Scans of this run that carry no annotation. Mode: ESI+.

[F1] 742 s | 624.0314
393.9686 (int. 3)
413.9785 (int. 3)
415.9705 (int. 2)
455.9875 (int. 2)
475.9933 (int. 3)
477.9874 (int. 5)
540.0062 (int. 12)
558.0162 (int. 5)
622.0282 (int. 100)
624.0361 (int. 3)

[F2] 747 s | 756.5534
162.1460 (int. 12)
184.0734 (int. 54)
448.6779 (int. 13)
456.2556 (int. 11)
461.1232 (int. 11)
461.9270 (int. 12)
502.4757 (int. 11)
622.2408 (int. 11)
646.2831 (int. 11)
756.5544 (int. 100)

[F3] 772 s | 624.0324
331.9557 (int. 3)
393.9716 (int. 4)
415.9675 (int. 3)
455.9853 (int. 3)
475.9944 (int. 4)
477.9907 (int. 5)
540.0045 (int. 14)
558.0179 (int. 4)
622.0285 (int. 100)
624.0321 (int. 3)

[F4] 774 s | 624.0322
393.9729 (int. 4)
415.9722 (int. 3)
455.9850 (int. 3)
475.9917 (int. 4)
477.9896 (int. 7)
540.0059 (int. 12)
541.0052 (int. 3)
558.0152 (int. 7)
622.0281 (int. 100)
624.0267 (int. 3)

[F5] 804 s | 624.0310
351.9576 (int. 2)
393.9705 (int. 4)
455.9864 (int. 3)
475.9962 (int. 4)
477.9879 (int. 6)
540.0057 (int. 14)
541.0104 (int. 2)
558.0156 (int. 5)
622.0287 (int. 100)
624.0344 (int. 3)

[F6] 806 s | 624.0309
393.9724 (int. 3)
413.9768 (int. 2)
455.9846 (int. 2)
475.9972 (int. 3)
477.9891 (int. 5)
540.0037 (int. 12)
541.0104 (int. 2)
558.0179 (int. 5)
622.0289 (int. 100)
624.0326 (int. 3)

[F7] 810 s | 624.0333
393.9701 (int. 4)
415.9739 (int. 2)
455.9885 (int. 2)
475.9950 (int. 3)
477.9901 (int. 7)
540.0052 (int. 13)
541.0134 (int. 2)
558.0140 (int. 5)
622.0284 (int. 100)
624.0312 (int. 3)

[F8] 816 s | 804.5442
108.0839 (int. 11)
146.9850 (int. 13)
184.0738 (int. 100)
215.1484 (int. 10)
380.2352 (int. 10)
621.4904 (int. 10)
622.4902 (int. 12)
624.5919 (int. 10)
763.4944 (int. 13)
804.5363 (int. 32)

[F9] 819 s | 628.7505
107.9680 (int. 18)
118.0902 (int. 16)
251.1818 (int. 15)
378.2119 (int. 19)
388.2479 (int. 17)
451.3164 (int. 18)
470.9358 (int. 17)
517.0049 (int. 16)
554.8806 (int. 20)
628.7593 (int. 100)

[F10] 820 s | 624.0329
393.9709 (int. 4)
413.9734 (int. 3)
455.9862 (int. 3)
475.9911 (int. 4)
477.9888 (int. 7)
540.0042 (int. 14)
541.0083 (int. 2)
558.0143 (int. 5)
622.0276 (int. 100)
624.0372 (int. 3)

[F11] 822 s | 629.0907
166.0904 (int. 23)
197.0248 (int. 26)
243.0916 (int. 23)
246.9701 (int. 26)
339.8667 (int. 30)
375.2110 (int. 24)
491.8246 (int. 24)
497.3039 (int. 26)
548.8361 (int. 27)
629.0876 (int. 100)

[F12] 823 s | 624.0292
393.9706 (int. 2)
415.9725 (int. 2)
455.9866 (int. 3)
475.9924 (int. 3)
477.9920 (int. 7)
540.0064 (int. 15)
541.0052 (int. 2)
558.0141 (int. 4)
622.0287 (int. 100)
624.0319 (int. 4)

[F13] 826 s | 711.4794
250.1390 (int. 16)
349.8823 (int. 14)
514.6728 (int. 18)
668.4588 (int. 15)
696.9116 (int. 15)
702.2651 (int. 15)
707.9630 (int. 15)
708.2032 (int. 15)
709.5278 (int. 18)
711.4829 (int. 100)

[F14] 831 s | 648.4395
170.9421 (int. 11)
186.1283 (int. 10)
280.9186 (int. 11)
380.2430 (int. 13)
404.2401 (int. 11)
446.2784 (int. 10)
549.3395 (int. 16)
641.9799 (int. 10)
646.0961 (int. 12)
648.4382 (int. 100)

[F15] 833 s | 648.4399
135.1223 (int. 13)
164.9202 (int. 12)
371.2276 (int. 13)
403.2487 (int. 11)
600.3696 (int. 11)
606.0490 (int. 11)
608.8894 (int. 11)
635.2104 (int. 11)
645.4083 (int. 12)
648.4326 (int. 100)

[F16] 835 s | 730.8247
132.9839 (int. 12)
175.1413 (int. 13)
184.0750 (int. 92)
185.0721 (int. 14)
308.2971 (int. 13)
427.9792 (int. 15)
448.3871 (int. 12)
541.3270 (int. 11)
661.6018 (int. 12)
730.8267 (int. 100)

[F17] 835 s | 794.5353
164.0064 (int. 12)
185.0736 (int. 13)
427.2631 (int. 13)
512.3140 (int. 13)
657.5179 (int. 14)
788.9383 (int. 14)
789.3073 (int. 16)
791.5280 (int. 24)
792.5243 (int. 13)
794.5236 (int. 100)

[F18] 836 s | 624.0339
393.9680 (int. 3)
415.9746 (int. 2)
455.9843 (int. 2)
475.9950 (int. 4)
477.9878 (int. 6)
540.0056 (int. 14)
541.0111 (int. 3)
558.0161 (int. 5)
622.0286 (int. 100)
624.0393 (int. 3)

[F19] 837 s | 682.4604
335.1973 (int. 9)
353.8468 (int. 9)
426.9299 (int. 11)
438.2758 (int. 9)
531.3302 (int. 9)
552.6655 (int. 8)
611.3939 (int. 9)
638.4032 (int. 10)
652.4653 (int. 9)
682.4613 (int. 100)

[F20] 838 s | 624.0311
289.9417 (int. 2)
393.9693 (int. 3)
413.9790 (int. 2)
415.9740 (int. 2)
455.9871 (int. 2)
477.9882 (int. 5)
540.0056 (int. 16)
558.0158 (int. 4)
622.0287 (int. 100)
624.0365 (int. 2)

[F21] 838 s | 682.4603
257.2488 (int. 9)
376.2482 (int. 10)
451.3079 (int. 10)
519.9911 (int. 11)
663.6661 (int. 12)
663.9943 (int. 10)
664.4251 (int. 11)
667.1108 (int. 10)
677.2084 (int. 11)
682.4561 (int. 100)

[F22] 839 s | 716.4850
174.9569 (int. 10)
239.2299 (int. 9)
468.2919 (int. 12)
578.5108 (int. 12)
674.7140 (int. 10)
674.9418 (int. 11)
685.1972 (int. 10)
697.2946 (int. 10)
714.3567 (int. 10)
716.4819 (int. 100)

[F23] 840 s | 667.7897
343.8552 (int. 10)
349.1119 (int. 12)
389.2458 (int. 15)
401.2607 (int. 12)
409.2776 (int. 10)
439.1970 (int. 13)
558.4446 (int. 11)
649.1880 (int. 23)
651.9417 (int. 13)
667.7863 (int. 100)

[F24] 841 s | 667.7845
261.7985 (int. 6)
389.2466 (int. 6)
438.2968 (int. 6)
447.3007 (int. 6)
529.6619 (int. 6)
622.0142 (int. 8)
652.9221 (int. 6)
653.1877 (int. 6)
663.9897 (int. 7)
667.7851 (int. 100)

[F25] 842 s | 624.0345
393.9699 (int. 4)
413.9748 (int. 3)
415.9721 (int. 3)
455.9869 (int. 3)
475.9930 (int. 3)
477.9899 (int. 7)
540.0063 (int. 14)
558.0162 (int. 6)
622.0292 (int. 100)
624.0345 (int. 3)

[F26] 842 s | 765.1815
184.0711 (int. 18)
438.7761 (int. 13)
603.5403 (int. 14)
625.5156 (int. 25)
716.7961 (int. 13)
721.9613 (int. 20)
762.2358 (int. 13)
762.4493 (int. 13)
763.5239 (int. 18)
765.1783 (int. 100)

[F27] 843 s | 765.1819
184.0744 (int. 19)
446.2993 (int. 9)
496.3143 (int. 13)
620.4153 (int. 10)
682.1119 (int. 9)
744.4772 (int. 9)
747.9781 (int. 10)
762.7686 (int. 16)
763.5455 (int. 9)
765.1799 (int. 100)

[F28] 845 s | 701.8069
339.2875 (int. 56)
352.7919 (int. 12)
362.9267 (int. 13)
467.3042 (int. 20)
519.3563 (int. 14)
635.4261 (int. 12)
677.7527 (int. 12)
699.9564 (int. 20)
700.2167 (int. 24)
701.8078 (int. 100)

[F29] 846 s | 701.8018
135.1138 (int. 13)
339.2850 (int. 56)
340.2882 (int. 24)
538.3492 (int. 13)
633.4260 (int. 13)
678.4575 (int. 13)
686.8136 (int. 14)
699.9509 (int. 27)
700.2226 (int. 24)
701.8092 (int. 100)

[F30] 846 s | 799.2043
137.1076 (int. 13)
419.2260 (int. 15)
513.3236 (int. 14)
696.6278 (int. 15)
700.4835 (int. 14)
717.0193 (int. 13)
758.7537 (int. 24)
780.1921 (int. 15)
796.5227 (int. 41)
799.2055 (int. 100)

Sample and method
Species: Mus musculus
MS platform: maXis
Preparation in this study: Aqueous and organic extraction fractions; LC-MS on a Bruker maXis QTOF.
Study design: Control mouse dataset with aqueous (A) and organic (B) extraction fractions of numbered samples, plus chow, stool, control and QC samples. Runs are triplicate injections of each sample.
Extract: aqueous
Study: Mouse dataset
